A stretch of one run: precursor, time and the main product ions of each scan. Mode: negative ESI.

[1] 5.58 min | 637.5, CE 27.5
506.3	25
505.4	51
318.5	99
317.5	100

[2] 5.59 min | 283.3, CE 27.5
283.2	100
280.3	3
266.3	13
265.2	66
250.8	4
198.9	4
83.2	4

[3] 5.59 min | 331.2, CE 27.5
314.3	18
313.3	100

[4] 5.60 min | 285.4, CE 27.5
285.3	30
267.3	14
266.4	100
265.7	11
241.4	9
240.3	10
189.1	7
175.2	9
174.1	11
159.1	6
146.1	5
133.2	6

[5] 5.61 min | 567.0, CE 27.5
549.6	14
536.5	22
535.6	100
533.6	37
517.6	21
365.6	25
364.3	13
340.4	14
339.5	23
337.4	36
336.3	23
312.3	21
311.4	22
310.3	13

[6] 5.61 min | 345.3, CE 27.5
331.3	5
314.3	21
313.3	100

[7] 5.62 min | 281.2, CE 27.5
281.5	50
264.4	9
263.2	100
262.1	100
253.3	25
248.1	6
243.9	8
239.2	7
237.2	11
236.4	8
221.1	9
210.7	15
138.1	9
136.1	6

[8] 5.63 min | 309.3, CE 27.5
309.3	41
293.1	6
292.4	48
291.3	100
290.0	5
281.4	18
280.4	11
277.3	5
276.3	6
265.1	17
253.2	4
209.3	6
179.4	4
147.2	4

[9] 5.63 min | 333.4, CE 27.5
315.3	25
314.2	100

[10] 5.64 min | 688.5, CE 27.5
452.3	10
451.4	8
450.4	4
281.2	7
256.2	5
255.3	28
254.2	40
253.2	100

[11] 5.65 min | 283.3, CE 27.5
283.2	100
266.2	21
265.2	82
264.2	16
254.2	10
239.1	14
199.2	6
189.1	9
187.1	10
174.0	40
161.2	6
135.2	10
134.5	6
109.0	6

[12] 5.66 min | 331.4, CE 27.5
314.4	17
313.4	100

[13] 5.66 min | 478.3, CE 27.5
281.2	100

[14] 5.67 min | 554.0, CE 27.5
520.6	5
463.4	6
433.2	4
407.2	100
339.3	8
336.4	5

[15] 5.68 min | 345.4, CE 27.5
331.3	5
314.3	21
313.3	100

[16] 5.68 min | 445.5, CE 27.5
428.4	4
427.4	14
416.5	11
415.3	31
314.3	19
313.2	100
191.0	9

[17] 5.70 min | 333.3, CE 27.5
315.3	23
314.3	100

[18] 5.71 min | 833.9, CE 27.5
770.4	4
744.7	9
743.7	42
742.7	82
742.1	42
702.7	14
701.7	54
700.7	100
699.6	27
685.5	5
554.4	5
553.5	5
391.3	5

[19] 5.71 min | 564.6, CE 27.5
535.6	32
534.5	100
533.7	24
532.6	37
516.5	14
380.4	13
365.5	13
364.4	65
339.3	35
338.4	31
337.5	12
336.4	47
311.3	30
310.3	25

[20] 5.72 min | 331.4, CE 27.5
314.3	15
313.4	100

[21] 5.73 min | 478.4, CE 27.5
282.2	11
281.2	100

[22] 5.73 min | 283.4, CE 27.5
283.2	35
266.2	20
265.1	100
263.2	10
255.2	13
252.9	11
199.2	23
189.1	25
187.0	19
174.2	50
159.0	14
148.9	12
135.0	22
83.0	12

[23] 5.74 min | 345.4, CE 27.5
331.3	5
314.3	23
313.3	100

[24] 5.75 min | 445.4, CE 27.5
427.4	11
416.3	10
415.4	32
314.4	20
313.3	100
295.3	5
191.0	9

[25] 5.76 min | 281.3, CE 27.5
281.2	100
264.2	15
263.2	99
262.2	37
253.1	7
252.5	7
251.1	13
249.2	9
248.2	16
237.2	11
236.2	6
225.0	8
189.1	6
188.1	5

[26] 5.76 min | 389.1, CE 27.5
315.2	82
297.1	100

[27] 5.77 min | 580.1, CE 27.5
518.3	5
459.3	5
433.3	100

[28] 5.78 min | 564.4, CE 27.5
535.6	23
534.5	100
532.5	37
516.5	14
380.4	14
365.5	10
364.3	70
339.3	39
338.4	29
336.3	43
321.4	11
311.3	25
310.3	17
207.2	9

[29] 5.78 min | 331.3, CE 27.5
314.2	17
313.3	100

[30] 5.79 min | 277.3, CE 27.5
259.2	32
234.3	8
233.1	100
179.2	5

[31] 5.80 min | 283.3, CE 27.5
283.3	23
266.2	21
265.2	100
263.2	10
199.2	31
189.1	18
187.1	37
174.1	79
173.2	14
163.0	9
160.9	13
159.1	11
135.1	28
83.0	12

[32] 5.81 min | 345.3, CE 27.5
331.3	5
314.2	20
313.3	100

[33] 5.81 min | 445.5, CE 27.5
428.4	5
427.4	12
416.4	12
415.4	34
314.3	22
313.3	100
295.3	5
191.0	11

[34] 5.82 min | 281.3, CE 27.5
281.2	95
264.2	18
263.2	100
262.0	27
251.6	6
248.0	5
237.1	7
236.2	11
195.0	8
190.1	6
155.2	6

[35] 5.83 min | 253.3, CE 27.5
253.2	100
238.1	2
236.4	11
235.2	38
234.1	3
222.1	2
220.3	2
209.2	10
206.5	2

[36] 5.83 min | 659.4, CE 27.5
642.6	19
641.6	51
639.8	7
628.6	42
627.6	100
598.5	7
403.3	5
365.3	17
364.5	5
282.4	10
281.3	12
280.4	6
279.3	9

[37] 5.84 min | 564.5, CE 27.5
535.6	36
534.6	100
533.7	26
532.6	40
516.5	17
380.4	17
365.4	21
364.4	83
339.3	49
338.4	42
336.3	47
311.3	23
310.4	21
207.2	15

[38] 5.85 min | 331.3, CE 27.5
331.3	4
314.3	24
313.3	100

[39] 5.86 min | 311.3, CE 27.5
311.3	45
294.3	29
293.4	100
225.2	6
198.0	7
197.0	6
184.0	14
182.9	79
174.3	7

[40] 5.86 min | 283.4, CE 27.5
283.2	65
266.3	11
265.2	100
264.5	39
227.2	9
199.1	30
189.2	10
187.1	18
175.0	13
174.1	52
163.2	13
161.1	12
135.0	29
83.0	11

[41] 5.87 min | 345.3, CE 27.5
331.3	5
314.3	21
313.3	100

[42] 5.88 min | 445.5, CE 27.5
428.4	5
427.4	14
416.3	12
415.4	36
314.3	21
313.2	100
295.3	4
191.0	9

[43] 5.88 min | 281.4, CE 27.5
281.3	93
264.2	17
263.3	100
262.4	19
253.2	5
249.1	6
248.0	15
237.2	10
235.3	8
225.0	8
205.4	7
189.9	5
111.0	6
96.6	6

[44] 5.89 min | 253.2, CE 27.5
253.2	100
236.3	3
235.2	23
233.3	1
217.1	1
209.1	2
168.3	1
127.2	1
83.0	2

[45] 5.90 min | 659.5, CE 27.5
642.5	13
641.6	42
640.1	9
628.6	33
627.6	100
616.4	30
599.6	25
598.5	24
366.3	13
365.2	63
311.2	11
281.3	29
279.2	26
277.1	13

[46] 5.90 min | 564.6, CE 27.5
535.6	30
534.6	100
533.7	13
532.5	32
516.6	14
380.4	11
365.4	18
364.4	80
339.4	45
338.4	34
336.3	32
321.3	10
311.3	17
310.4	12

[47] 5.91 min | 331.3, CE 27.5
314.3	19
313.3	100

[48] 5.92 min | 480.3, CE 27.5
425.3	6
424.3	66
423.5	9
409.3	100
408.5	11

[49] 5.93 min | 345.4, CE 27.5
331.2	4
314.2	22
313.2	100

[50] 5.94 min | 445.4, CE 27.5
428.4	4
427.4	12
416.5	11
415.4	33
331.3	4
314.3	22
313.3	100
295.3	4
191.0	10

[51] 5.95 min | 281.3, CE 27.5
281.4	100
264.2	16
263.2	94
262.1	58
260.1	8
253.3	10
251.2	5
249.1	8
248.0	9
237.2	4
224.2	6
206.2	4

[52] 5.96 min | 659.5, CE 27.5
642.6	11
641.4	18
628.7	18
627.6	34
617.6	6
616.6	24
599.6	10
598.6	34
366.3	8
365.3	100
347.3	7
311.4	14
282.5	6
279.3	10

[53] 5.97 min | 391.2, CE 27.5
317.2	43
299.2	100

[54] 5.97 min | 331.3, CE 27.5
331.3	4
314.2	21
313.2	100

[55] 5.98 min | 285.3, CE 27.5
268.2	18
267.2	100
266.5	9
265.2	10
201.1	16
189.3	10
175.1	7
174.0	92
163.2	5
161.1	8
159.0	9
135.0	6
122.9	6
83.0	6

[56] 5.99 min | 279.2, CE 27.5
279.3	5
262.2	12
261.2	100
259.1	4
234.1	10

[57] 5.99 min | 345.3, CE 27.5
331.3	5
314.4	21
313.3	100

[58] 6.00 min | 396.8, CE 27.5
380.3	13
379.3	21
378.3	18
370.0	15
369.2	100
367.2	11
366.4	15
364.0	23
353.3	12
352.3	19
351.4	32
347.6	14
340.1	21
287.0	12

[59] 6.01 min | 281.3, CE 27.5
281.4	19
264.3	9
263.3	34
262.2	100
260.2	5

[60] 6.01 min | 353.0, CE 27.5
347.3	71
338.3	15
337.2	100
336.3	95
335.6	30
325.4	35
324.4	45
310.2	26
309.2	17
294.8	50
281.2	20
279.2	51
278.3	16
235.3	17

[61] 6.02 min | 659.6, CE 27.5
642.0	20
641.2	17
628.5	39
627.5	78
616.4	41
599.6	16
598.4	40
403.3	14
365.3	100
364.6	22
282.4	14
281.3	22
279.3	46
277.1	26

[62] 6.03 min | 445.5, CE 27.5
428.4	5
427.4	13
416.4	11
415.3	32
314.2	20
313.3	100
295.3	4
191.0	9

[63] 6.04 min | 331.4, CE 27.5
314.3	15
313.4	100

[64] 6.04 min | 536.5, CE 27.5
507.5	35
506.6	100
505.7	24
504.5	38
488.5	18
352.3	22
337.4	24
336.3	99
312.4	9
311.4	60
310.3	48
308.3	10
293.4	13
207.2	16

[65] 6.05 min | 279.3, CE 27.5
279.2	6
262.3	11
261.2	100
260.4	10
243.3	4
234.2	10

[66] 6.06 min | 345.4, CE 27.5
331.3	5
314.3	22
313.3	100

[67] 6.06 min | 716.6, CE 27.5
627.5	24
452.2	15
282.2	15
281.2	100
256.2	4
255.2	37

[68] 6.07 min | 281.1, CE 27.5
281.2	100
264.3	21
263.2	74
262.5	42
253.3	4
245.3	5
210.0	5
183.0	3

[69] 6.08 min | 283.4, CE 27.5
283.2	28
266.2	10
265.2	82
264.3	30
203.3	9
199.2	44
189.2	20
187.1	43
175.0	11
174.1	100
161.2	11
159.1	12
135.2	39
83.0	26

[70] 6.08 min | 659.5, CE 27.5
642.5	17
641.6	42
641.0	15
628.7	49
627.6	100
598.5	28
403.2	24
377.2	9
366.2	10
365.2	37
311.3	12
281.3	32
279.3	48
277.3	12

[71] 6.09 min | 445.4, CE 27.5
427.4	12
416.4	11
415.3	31
314.2	21
313.2	100
295.3	4
191.0	9

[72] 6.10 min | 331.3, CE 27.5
314.2	16
313.3	100

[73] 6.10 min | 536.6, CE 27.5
518.5	7
507.6	32
506.5	96
505.6	17
504.5	35
488.5	15
352.3	22
337.3	21
336.3	100
312.4	8
311.3	56
310.3	52
293.2	12
207.1	18

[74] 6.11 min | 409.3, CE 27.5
391.3	14
336.3	23
335.2	100

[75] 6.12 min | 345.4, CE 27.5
331.3	4
314.3	22
313.3	100

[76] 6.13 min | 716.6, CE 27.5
627.6	16
452.3	15
282.3	15
281.3	100
255.2	30

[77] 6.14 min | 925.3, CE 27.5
903.7	7
838.1	27
837.2	100
664.2	7
663.3	35
487.2	11

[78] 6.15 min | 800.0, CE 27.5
782.6	12
781.5	13
742.5	10
740.4	12
738.6	31
737.5	41
736.5	100
581.5	7
562.2	24
501.3	9
500.2	9
496.2	6
475.2	10
474.3	8

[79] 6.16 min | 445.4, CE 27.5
428.4	5
427.3	13
416.3	11
415.3	36
314.3	23
313.3	100
295.3	5
191.0	12

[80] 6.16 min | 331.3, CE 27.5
314.2	22
313.2	100

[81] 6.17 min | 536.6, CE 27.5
518.5	9
507.6	32
506.5	94
505.5	15
504.5	33
488.5	14
352.3	20
337.3	23
336.3	100
312.4	10
311.3	60
310.3	49
293.3	14
207.1	19

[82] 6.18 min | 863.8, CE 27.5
854.6	17
845.5	20
833.1	15
823.6	44
822.3	16
810.9	18
800.1	24
708.3	18
702.7	54
701.6	100
690.3	15
581.6	15
540.3	61
325.2	22

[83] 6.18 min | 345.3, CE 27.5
314.3	16
313.3	100

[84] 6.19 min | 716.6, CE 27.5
627.7	22
452.3	21
282.3	17
281.2	100
255.2	37

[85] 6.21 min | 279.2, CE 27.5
279.3	4
262.2	12
261.2	100
259.6	5
235.2	5
234.2	19

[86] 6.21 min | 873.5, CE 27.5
811.5	11
810.5	55
796.5	4
795.5	6
752.5	11
751.4	30
742.7	7
741.7	100
725.4	15

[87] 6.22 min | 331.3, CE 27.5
314.3	16
313.4	100

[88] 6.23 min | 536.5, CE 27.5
518.6	8
507.7	28
506.5	100
505.7	22
504.5	29
488.6	12
352.4	21
337.4	24
336.3	96
312.4	8
311.3	58
310.3	47
293.3	12
207.1	19

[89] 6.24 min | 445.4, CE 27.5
428.4	5
427.4	11
416.4	11
415.4	32
314.3	23
313.3	100
191.0	9

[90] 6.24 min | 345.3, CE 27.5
331.2	5
314.2	21
313.2	100

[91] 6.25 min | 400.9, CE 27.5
400.8	100
295.9	5
294.9	93

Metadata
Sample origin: Rattus norvegicus
Mass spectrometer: Thermo Q Exactive Orbitrap
Sample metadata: method: negative mode, reversed phase C18-PFP; material: brain tissue; chromatography: Reversed phase; ACE Excel 2 C18-PFP (100 x 2.1mm, 2um)
Study: Cocaine administration and withdrawal
